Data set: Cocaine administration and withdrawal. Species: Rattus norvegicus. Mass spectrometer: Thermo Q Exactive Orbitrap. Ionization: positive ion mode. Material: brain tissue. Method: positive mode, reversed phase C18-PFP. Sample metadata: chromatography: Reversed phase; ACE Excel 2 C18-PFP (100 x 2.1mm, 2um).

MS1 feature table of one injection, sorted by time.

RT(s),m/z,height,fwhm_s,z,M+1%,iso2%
353,327.3,2.9e4,3,-,-,-
353,521.7,2.8e4,6,-,-,-
353,399.3,2.8e4,4,-,-,-
353,862.7,2.8e4,2,-,-,-
353,691.7,2.7e4,5,-,-,-
354,609.4,7.1e4,20,-,-,-
354,370.4,6.7e4,4,-,-,-
354,368.6,5.5e4,4,-,-,-
354,728.6,3.8e4,2,-,-,-
354,505.2,3.5e4,16,-,-,-
354,615.4,3.4e4,8,-,-,-
354,492.5,3.3e4,5,-,-,-
354,964.1,3.1e4,5,-,-,-
354,937.6,2.9e4,3,-,-,-
354,359.2,1.2e5,2,1,25,12
354,371.1,1.0e5,3,-,-,-
354,393.4,8.6e4,3,-,-,-
354,771.1,4.1e4,1,-,-,-
354,976.0,3.2e4,2,1,78,-
355,750.5,6.4e4,4,1,52,-
355,737.8,3.1e4,4,-,-,-
355,387.4,7.6e4,3,-,-,-
355,443.3,2.7e4,4,-,-,-
355,95.8,4.3e4,6,-,-,-
356,202.0,3.4e4,6,-,-,-
356,269.1,2.8e4,7,-,-,-
356,205.2,3.0e4,23,-,-,-
357,104.3,5.6e4,6,-,-,-
357,200.9,8.4e4,5,-,-,-
358,288.5,5.3e4,6,-,-,-
358,496.1,6.2e4,2,-,-,-
358,429.9,4.1e4,6,-,-,-
359,453.4,9.3e4,4,-,-,-
359,882.4,7.0e4,4,1,57,-
359,440.2,6.2e4,4,-,-,-
359,408.6,5.0e4,2,-,-,-
359,459.3,6.0e4,2,-,-,-
359,674.2,5.4e4,2,-,-,-
359,605.0,4.1e4,4,-,-,-
359,795.3,3.2e4,3,-,-,-
359,865.1,2.9e4,3,1,81,-
359,618.5,2.8e4,3,-,-,-
359,908.9,2.7e4,3,-,-,-
359,826.7,1.3e5,3,1,46,-
359,801.7,1.1e5,2,-,-,-
359,153.2,8.2e4,2,-,-,-
359,681.2,6.5e4,2,1,48,-
359,825.7,6.5e4,3,-,-,-
359,611.7,5.9e4,4,-,-,-
359,799.8,5.7e4,2,-,-,-
359,930.0,4.0e4,3,-,-,-
359,891.9,3.8e4,2,-,-,-
359,683.1,3.8e4,4,-,-,-
359,999.6,3.6e4,4,-,-,-
359,634.4,3.5e4,3,-,-,-
359,483.9,3.5e4,3,-,-,-
359,798.8,3.3e4,2,-,-,-
359,859.4,3.0e4,3,-,-,-
359,916.3,3.0e4,5,-,-,-
359,576.8,2.9e4,2,-,-,-
359,742.5,2.8e4,5,-,-,-
360,691.6,9.7e4,2,-,-,-
360,885.8,6.9e4,4,-,-,-
360,611.4,6.9e4,4,-,-,-
360,948.5,6.0e4,3,1,46,-
360,865.6,5.5e4,4,-,-,-
360,439.5,5.1e4,3,-,-,-
360,886.5,5.1e4,2,-,-,-
360,883.6,5.1e4,3,1,60,-
360,881.8,4.6e4,3,-,-,-
360,889.0,4.5e4,4,-,-,-
360,906.8,4.3e4,2,1,47,-
360,884.2,4.0e4,3,-,-,-
360,955.4,3.7e4,3,-,-,-
360,995.1,3.6e4,2,-,-,-
360,880.7,3.5e4,2,-,-,-
360,702.4,3.5e4,3,-,-,-
360,831.4,3.3e4,2,-,-,-
360,829.6,3.1e4,2,-,-,-
360,864.6,3.1e4,8,-,-,-
360,985.9,2.9e4,2,-,-,-
360,535.5,2.8e4,6,-,-,-
360,690.4,1.1e5,2,-,-,-
360,438.6,9.1e4,3,-,-,-
360,801.1,7.6e4,3,-,-,-
360,686.7,7.6e4,3,-,-,-
360,695.4,6.5e4,2,-,-,-
360,510.1,5.9e4,3,1,38,-
360,933.8,5.4e4,2,-,-,-
360,497.0,4.8e4,3,-,-,-
360,961.8,3.9e4,2,-,-,-
360,422.2,3.8e4,4,-,-,-
360,894.9,3.7e4,2,-,-,-
360,769.0,3.6e4,2,-,-,-
360,413.8,3.4e4,7,-,-,-
360,527.3,3.3e4,4,-,-,-
360,573.3,3.1e4,2,-,-,-
360,668.4,3.1e4,4,-,-,-
360,789.7,3.1e4,3,-,-,-
360,675.0,3.0e4,4,-,-,-
360,830.3,2.9e4,4,-,-,-
360,743.4,2.9e4,3,-,-,-
360,526.2,2.9e4,5,-,-,-
360,928.1,2.8e4,3,1,75,-
360,999.2,2.7e4,3,-,-,-
360,480.7,2.7e4,2,-,-,-
360,744.6,2.7e4,2,-,-,-
361,528.5,5.8e4,4,-,-,-
361,529.5,4.6e4,3,-,-,-
361,788.7,3.3e4,2,-,-,-
361,537.6,3.3e4,4,-,-,-
361,523.3,3.1e4,10,-,-,-
361,530.3,3.1e4,2,-,-,-
361,531.3,3.1e4,3,-,-,-
361,441.2,2.8e4,5,-,-,-
361,536.2,3.6e4,2,1,53,-
361,324.5,3.3e4,3,-,-,-
361,538.4,3.1e4,6,-,-,-
361,550.7,2.7e4,5,-,-,-
361,274.8,7.8e4,4,-,-,-
361,203.2,6.7e4,5,-,-,-
361,200.1,4.9e4,7,-,-,-
361,382.9,3.7e4,4,-,-,-
361,302.9,3.2e4,4,-,-,-
361,534.2,3.1e4,4,-,-,-
361,661.3,2.7e4,4,-,-,-
362,314.0,8.4e4,5,-,-,-
362,251.1,8.0e4,18,-,-,-
362,300.3,7.9e4,5,-,-,-
362,314.8,6.1e4,4,-,-,-
362,312.1,4.8e4,2,-,-,-
362,318.8,3.8e4,3,-,-,-
362,316.8,3.6e4,6,-,-,-
362,242.3,3.6e4,9,-,-,-
362,192.1,3.5e4,22,-,-,-
362,579.3,3.2e4,6,-,-,-
362,317.8,3.1e4,2,-,-,-
362,320.8,3.0e4,4,-,-,-
362,565.5,3.0e4,3,-,-,-
362,302.6,3.0e4,5,-,-,-
362,260.1,3.0e4,8,-,-,-
362,358.6,2.8e4,3,-,-,-
362,304.6,2.7e4,4,-,-,-
362,425.3,2.7e4,3,-,-,-
362,356.8,2.7e4,3,-,-,-
362,314.4,1.1e5,4,-,-,-
362,334.7,9.9e4,3,1,22,-
362,274.0,8.3e4,5,-,-,-
362,300.7,7.4e4,2,-,-,-
362,313.1,5.8e4,7,-,-,-
362,281.8,5.2e4,2,-,-,-
362,160.4,4.9e4,10,-,-,-
362,193.0,4.4e4,2,-,-,-
362,262.1,4.2e4,5,-,-,-
362,315.7,4.1e4,7,-,-,-
362,564.3,3.2e4,2,-,-,-
362,552.1,3.2e4,3,-,-,-
362,567.7,3.1e4,4,-,-,-
362,423.0,3.0e4,5,-,-,-
362,554.2,2.9e4,6,-,-,-
362,320.0,2.9e4,9,-,-,-
362,576.5,2.8e4,3,-,-,-
362,307.0,2.8e4,4,-,-,-
363,200.9,1.2e5,18,-,-,-
363,262.9,1.1e5,2,1,13,-
363,394.4,8.8e4,5,-,-,-
363,254.8,6.9e4,17,-,-,-
363,271.0,4.5e4,8,-,-,-
363,260.9,4.5e4,4,-,-,-
363,243.0,4.1e4,7,-,-,-
363,384.9,3.6e4,3,-,-,-
363,285.0,3.4e4,11,-,-,-
363,424.6,3.2e4,5,-,-,-
363,229.0,3.1e4,4,-,-,-
363,299.1,3.1e4,18,-,-,-
363,302.0,2.9e4,2,-,-,-
363,860.4,2.7e4,7,-,-,-
363,273.0,4.9e4,6,-,-,-
363,248.2,3.4e4,10,-,-,-
363,269.9,3.4e4,3,-,-,-
363,247.0,2.8e4,5,-,-,-
363,355.9,2.7e4,4,-,-,-
363,256.1,4.5e4,7,-,-,-
363,95.6,3.0e4,4,-,-,-
364,288.2,1.2e5,2,-,-,-
364,408.4,3.4e4,4,-,-,-
364,408.9,7.3e4,8,-,-,-
364,425.1,2.9e4,2,-,-,-
364,272.1,2.8e4,20,-,-,-
365,409.2,6.1e4,4,-,-,-
365,486.3,4.0e4,3,-,-,-
365,376.1,3.5e4,13,-,-,-
365,886.3,3.0e4,4,-,-,-
365,287.2,2.8e4,4,-,-,-
366,314.6,5.3e4,2,-,-,-
366,606.3,4.6e4,14,-,-,-
366,728.3,3.8e4,4,1,54,-
366,692.9,2.7e4,5,-,-,-
366,607.6,6.1e4,7,-,-,-
366,191.2,3.4e4,8,-,-,-
366,610.3,8.9e4,15,-,-,-
366,602.3,3.8e4,10,-,-,-
366,378.2,3.0e4,11,-,-,-
367,641.5,4.4e4,3,-,-,-
367,612.3,4.3e4,6,-,-,-
367,659.5,3.4e4,4,-,-,-
367,851.5,2.8e4,4,-,-,-
367,592.4,2.7e4,9,-,-,-
367,233.1,2.6e4,12,-,-,-
368,668.1,1.1e5,13,1,42,-
368,412.8,7.2e4,3,-,-,-
368,872.5,6.2e4,15,-,-,-
368,402.4,3.9e4,4,-,-,-
368,414.1,3.8e4,4,-,-,-
368,613.2,2.9e4,11,-,-,-
368,922.3,2.8e4,9,-,-,-
368,520.4,2.7e4,8,-,-,-
368,410.9,9.4e4,3,-,-,-
368,898.5,8.6e4,14,1,65,-
368,369.3,6.7e4,13,-,-,-
368,924.5,5.2e4,9,1,59,-
368,658.2,4.2e4,4,1,54,-
368,414.9,3.9e4,3,-,-,-
368,654.3,3.9e4,4,-,-,-
368,489.3,3.5e4,4,1,52,-
368,662.5,3.4e4,2,-,-,-
368,403.1,3.2e4,5,-,-,-
368,660.3,3.1e4,10,-,-,-
368,882.4,2.9e4,3,-,-,-
368,494.3,2.8e4,7,-,-,-
368,593.3,2.8e4,9,-,-,-
368,655.5,2.8e4,6,-,-,-
369,874.5,7.2e4,12,-,-,-
369,393.1,4.7e4,3,-,-,-
369,591.3,3.5e4,8,-,-,-
369,887.5,2.7e4,14,-,-,-
369,533.2,2.7e4,5,-,-,-
369,96.1,6.7e4,1,-,-,-
369,873.5,3.8e4,13,-,-,-
370,200.2,4.7e4,2,-,-,-
370,338.4,1.1e5,2,1,29,-
370,314.2,7.2e4,10,-,-,-
370,288.8,6.2e4,10,-,-,-
370,875.5,4.8e4,12,-,-,-
370,821.8,4.3e4,10,-,-,-
370,532.2,4.2e4,4,-,-,-
370,354.6,3.1e4,11,-,-,-
371,355.0,3.9e4,4,-,-,-
371,164.3,3.5e4,4,-,-,-
372,642.1,9.2e4,9,1,40,23
372,876.5,2.8e4,11,1,74,-
372,667.5,7.3e4,4,-,-,-
372,670.1,2.9e4,13,-,-,-
373,604.3,5.3e4,11,-,-,-
373,423.2,4.0e4,5,-,-,-
373,636.2,3.4e4,7,-,-,-
373,424.1,3.0e4,4,-,-,-
373,370.4,2.9e4,12,-,-,-
373,314.6,8.0e4,3,1,28,-
373,281.0,3.7e4,13,-,-,-
374,234.1,4.7e4,14,-,-,-
374,254.1,4.7e4,4,-,-,-
374,591.1,3.1e4,4,-,-,-
374,388.1,2.8e4,15,-,-,-
374,312.5,2.7e4,2,-,-,-
374,155.1,1.1e5,12,-,-,-
374,141.2,7.6e4,16,-,-,-
374,288.1,5.5e4,6,-,-,-
374,268.1,4.7e4,5,-,-,-
374,602.4,3.4e4,5,-,-,-
374,287.0,3.3e4,7,-,-,-
374,311.1,2.7e4,5,-,-,-
375,700.2,3.8e4,4,-,-,-
375,237.1,3.7e4,16,-,-,-
375,283.9,3.5e4,9,-,-,-
375,692.3,2.7e4,4,-,-,-
375,266.0,2.8e4,13,-,-,-
375,250.2,2.8e4,6,-,-,-
375,264.0,2.7e4,14,-,-,-
375,218.2,4.9e4,8,-,-,-
375,253.0,4.2e4,9,-,-,-
375,328.6,4.0e4,4,-,-,-
375,267.1,3.5e4,12,-,-,-
375,281.9,3.1e4,3,-,-,-
375,311.5,3.0e4,4,-,-,-
375,252.1,2.7e4,13,-,-,-
376,167.0,1.1e5,13,-,-,-
376,204.1,9.9e4,5,-,-,-
376,330.7,5.2e4,3,-,-,-
376,279.0,5.2e4,5,-,-,-
376,326.7,5.0e4,4,1,35,-
376,260.9,3.1e4,6,-,-,-
376,308.9,3.0e4,11,-,-,-
376,332.8,2.9e4,6,-,-,-
376,320.8,2.8e4,4,-,-,-
376,105.1,6.4e4,5,-,-,-
376,318.7,5.6e4,2,-,-,-
376,293.0,3.2e4,9,-,-,-
376,227.1,3.0e4,27,-,-,-
376,319.9,2.8e4,9,-,-,-
376,249.0,2.7e4,7,-,-,-
377,172.2,1.0e5,3,-,-,-
377,174.1,6.4e4,5,-,-,-
377,304.0,4.5e4,9,-,-,-
377,202.0,4.3e4,25,-,-,-
377,221.1,3.6e4,8,-,-,-
377,216.2,3.4e4,16,-,-,-
377,235.1,2.7e4,15,-,-,-
377,219.0,2.7e4,13,-,-,-
377,220.1,4.0e4,17,-,-,-
377,536.1,2.7e4,2,-,-,-
377,225.0,2.6e4,26,-,-,-
378,222.1,4.1e4,29,-,-,-
378,297.0,3.8e4,9,-,-,-
378,297.9,3.2e4,8,-,-,-
378,275.9,3.1e4,10,-,-,-
378,236.1,3.0e4,15,-,-,-
378,306.1,3.0e4,11,-,-,-
378,245.1,2.7e4,10,-,-,-
378,193.3,4.6e4,11,-,-,-
378,250.0,3.0e4,10,-,-,-
378,295.0,8.8e4,4,-,-,-
378,211.8,4.4e4,3,-,-,-
378,123.2,4.0e4,11,-,-,-
378,286.8,3.9e4,7,-,-,-
378,286.0,3.5e4,11,-,-,-
378,293.9,2.8e4,15,-,-,-
378,246.0,2.7e4,13,-,-,-
379,98.0,4.8e4,14,-,-,-
379,295.9,4.6e4,6,-,-,-
380,212.0,4.6e4,8,-,-,-
380,224.0,5.2e4,31,-,-,-
380,280.0,2.9e4,17,-,-,-
380,311.9,2.6e4,5,-,-,-
381,188.0,5.0e4,16,-,-,-
381,128.2,3.6e4,23,-,-,-
381,84.2,3.2e4,16,-,-,-
383,95.4,8.8e4,6,-,-,-
385,210.9,5.1e4,31,-,-,-
385,259.9,3.1e4,17,-,-,-
